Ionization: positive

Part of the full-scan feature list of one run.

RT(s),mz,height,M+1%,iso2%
1061,676.656,3.5e1,-,-
1061,602.559,2.6e1,-,-
1061,250.186,1.1e1,-,-
1061,604.571,5.1e1,-,-
1061,596.605,4.0e1,-,-
1061,666.663,3.8e1,-,-
1061,129.991,2.7e1,-,-
1061,685.641,2.2e1,-,-
1061,684.621,2.0e1,-,-
1061,406.338,1.8e1,-,-
1061,712.678,1.7e1,-,-
1061,841.807,1.5e1,-,-
1062,647.612,3.7e1,-,-
1062,733.723,1.5e1,-,-
1062,639.665,1.4e1,-,-
1062,729.686,1.2e1,-,-
1063,591.555,4.7e1,-,-
1063,593.580,3.5e1,-,-
1063,595.596,3.4e1,-,-
1063,601.539,3.0e1,-,-
1063,618.601,5.1e1,-,-
1063,633.615,4.6e1,-,-
1063,646.626,4.4e1,-,-
1063,616.574,3.8e1,-,-
1063,642.588,2.7e1,-,-
1063,569.582,1.8e1,-,-
1064,662.645,4.8e1,-,-
1064,552.548,4.6e1,-,-
1064,644.599,3.2e1,-,-
1064,673.630,2.8e1,-,-
1064,656.589,2.1e1,-,-
1064,571.480,1.9e1,-,-
1064,331.216,1.2e1,-,-
1064,636.640,4.7e1,-,-
1064,574.534,3.3e1,-,-
1064,657.612,3.0e1,-,-
1064,693.690,2.5e1,-,-
1064,496.487,1.9e1,-,-
1064,782.714,1.4e1,-,-
1065,662.661,4.5e1,-,-
1065,564.550,4.4e1,-,-
1065,635.627,4.1e1,-,-
1065,596.619,3.7e1,-,-
1065,676.676,3.3e1,-,-
1065,549.511,2.6e1,-,-
1065,613.533,1.8e1,-,-
1065,622.619,5.4e1,-,-
1065,619.596,4.3e1,-,-
1065,577.548,3.5e1,-,-
1065,603.553,3.4e1,-,-
1065,651.660,3.1e1,-,-
1065,548.514,3.0e1,-,-
1065,524.529,2.3e1,-,-
1065,629.564,2.2e1,-,-
1065,720.713,2.2e1,-,-
1065,722.634,2.1e1,-,-
1065,520.490,2.0e1,-,-
1065,326.880,1.9e1,-,-
1065,728.719,1.8e1,-,-
1066,660.636,3.4e1,-,-
1066,642.599,3.0e1,-,-
1066,744.705,2.4e1,-,-
1066,545.494,1.6e1,-,-
1066,594.594,4.4e1,-,-
1066,576.542,3.4e1,-,-
1066,547.496,2.3e1,-,-
1066,519.469,2.0e1,-,-
1066,530.844,1.7e1,-,-
1066,515.423,9.1e0,-,-
1067,690.683,4.3e1,-,-
1067,579.555,3.5e1,-,-
1068,607.591,4.2e1,-,-
1068,573.508,2.2e1,-,-
1068,525.504,1.8e1,-,-
1068,527.855,3.3e1,-,-
1069,341.909,3.8e1,-,-
1070,139.928,3.0e1,-,-
1070,389.817,1.8e1,-,-
1070,108.967,1.7e1,-,-
1071,147.970,3.3e1,-,-
1071,268.890,2.0e1,-,-
1072,199.992,2.9e1,-,-
1072,157.999,2.4e1,-,-
1072,110.523,2.4e1,-,-
1072,518.742,1.4e1,-,-
1073,354.837,3.3e1,-,-
1073,176.972,2.9e1,-,-
1073,212.890,1.5e1,-,-
1073,133.931,4.9e1,-,-
1073,293.857,3.7e1,-,-
1073,130.006,8.3e0,-,-
1074,358.816,3.3e1,-,-
1074,434.721,2.6e1,-,-
1075,141.001,1.9e1,-,-
1075,167.989,9.1e0,-,-
1075,256.900,3.0e1,-,-
1075,291.864,1.9e1,-,-
1075,108.971,1.4e1,-,-
1075,151.950,1.3e1,-,-
1075,463.733,1.2e1,-,-
